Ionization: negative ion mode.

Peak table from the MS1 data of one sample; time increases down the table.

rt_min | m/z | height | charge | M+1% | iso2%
1.34 | 441.977 | 9.1e0 | - | - | -
1.34 | 488.973 | 2.0e1 | - | - | -
1.35 | 771.026 | 3.2e1 | - | - | -
1.35 | 345.917 | 2.8e1 | - | - | -
1.35 | 1055.140 | 2.0e1 | - | - | -
1.35 | 831.988 | 1.9e1 | - | - | -
1.35 | 440.960 | 1.9e1 | - | - | -
1.36 | 346.835 | 9.1e0 | - | - | -
1.37 | 538.919 | 4.4e1 | - | - | -
1.37 | 750.031 | 2.2e1 | - | - | -
1.37 | 883.959 | 1.0e1 | - | - | -
1.38 | 757.022 | 3.7e1 | - | - | -
1.38 | 554.918 | 2.2e1 | - | - | -
1.38 | 386.021 | 1.2e1 | - | - | -
1.39 | 466.050 | 4.2e1 | - | - | -
1.39 | 1212.041 | 1.4e1 | - | - | -
1.39 | 116.021 | 1.1e1 | - | - | -
1.40 | 788.031 | 3.8e1 | - | - | -
1.40 | 789.012 | 2.8e1 | - | - | -
1.40 | 161.988 | 1.9e1 | - | - | -
1.40 | 566.059 | 1.5e1 | - | - | -
1.40 | 868.988 | 1.2e1 | - | - | -
1.40 | 341.111 | 2.4e1 | - | - | -
1.41 | 454.941 | 7.1e0 | - | - | -
1.41 | 1223.058 | 7.1e0 | - | - | -
1.43 | 750.044 | 3.4e1 | - | - | -
1.43 | 167.043 | 6.4e0 | - | - | -
1.44 | 718.028 | 4.5e1 | - | - | -
1.44 | 330.035 | 2.8e1 | - | - | -
1.44 | 493.951 | 2.6e1 | - | - | -
1.44 | 346.038 | 2.0e1 | - | - | -
1.45 | 704.054 | 3.3e1 | - | - | -
1.45 | 255.083 | 1.7e1 | - | - | -
1.45 | 723.026 | 1.1e1 | - | - | -
1.45 | 665.104 | 4.1e1 | - | - | -
1.45 | 179.045 | 3.9e1 | - | - | -
1.45 | 669.089 | 3.1e1 | - | - | -
1.45 | 160.008 | 2.9e1 | - | - | -
1.45 | 801.997 | 2.5e1 | - | - | -
1.45 | 437.976 | 1.8e1 | - | - | -
1.45 | 639.108 | 1.0e1 | - | - | -
1.46 | 1087.155 | 3.1e1 | - | - | -
1.46 | 651.117 | 3.1e1 | - | - | -
1.46 | 1025.111 | 2.7e1 | - | - | -
1.46 | 753.052 | 1.7e1 | - | - | -
1.46 | 135.057 | 1.2e1 | - | - | -
1.47 | 719.066 | 3.8e1 | - | - | -
1.47 | 146.033 | 2.6e1 | - | - | -
1.47 | 1026.149 | 2.2e1 | - | - | -
1.47 | 689.075 | 1.6e1 | - | - | -
1.48 | 801.020 | 3.3e1 | - | - | -
1.48 | 717.085 | 3.2e1 | - | - | -
1.48 | 458.968 | 2.8e1 | - | - | -
1.48 | 230.947 | 2.2e1 | - | - | -
1.48 | 315.002 | 1.9e1 | - | - | -
1.48 | 177.034 | 1.8e1 | - | - | -
1.48 | 345.039 | 1.6e1 | - | - | -
1.48 | 495.941 | 1.2e1 | - | - | -
1.48 | 509.979 | 9.1e0 | - | - | -
1.49 | 771.027 | 3.7e1 | - | - | -
1.49 | 354.055 | 3.5e1 | - | - | -
1.49 | 969.190 | 2.7e1 | - | - | -
1.49 | 764.042 | 2.5e1 | - | - | -
1.49 | 1138.099 | 1.4e1 | - | - | -
1.49 | 407.998 | 8.9e0 | - | - | -
1.49 | 162.898 | 6.1e0 | - | - | -
1.51 | 778.085 | 2.8e1 | - | - | -
1.51 | 554.937 | 2.2e1 | - | - | -
1.51 | 869.156 | 2.1e1 | - | - | -
1.51 | 551.014 | 1.7e1 | - | - | -
1.51 | 362.011 | 3.2e1 | - | - | -
1.51 | 750.054 | 3.1e1 | - | - | -
1.51 | 883.960 | 1.4e1 | - | - | -
1.51 | 753.038 | 1.2e1 | - | - | -
1.52 | 751.035 | 2.6e1 | - | - | -
1.52 | 833.007 | 1.7e1 | - | - | -
1.52 | 430.007 | 1.7e1 | - | - | -
1.52 | 880.161 | 7.1e0 | - | - | -
1.52 | 902.930 | 7.1e0 | - | - | -
1.53 | 1053.124 | 3.4e1 | - | - | -
1.53 | 1087.146 | 2.7e1 | - | - | -
1.53 | 760.069 | 1.9e1 | - | - | -
1.53 | 468.985 | 1.0e1 | - | - | -
1.54 | 818.040 | 4.6e1 | - | - | -
1.54 | 830.999 | 4.6e1 | - | - | -
1.54 | 248.849 | 2.4e1 | - | - | -
1.54 | 1191.030 | 1.4e1 | - | - | -
1.54 | 540.909 | 1.3e1 | - | - | -
1.54 | 716.016 | 1.0e1 | - | - | -
1.55 | 1222.044 | 2.7e1 | - | - | -
1.55 | 389.460 | 1.8e1 | - | - | -
1.55 | 898.989 | 1.7e1 | - | - | -
1.55 | 210.007 | 1.5e1 | - | - | -
1.55 | 1024.128 | 1.1e1 | - | - | -
1.55 | 507.993 | 1.1e1 | - | - | -
1.55 | 804.020 | 8.1e0 | - | - | -
1.55 | 897.940 | 7.1e0 | - | - | -
1.56 | 636.875 | 1.6e1 | - | - | -
1.56 | 103.924 | 7.1e0 | - | - | -
1.57 | 111.009 | 3.5e1 | - | - | -
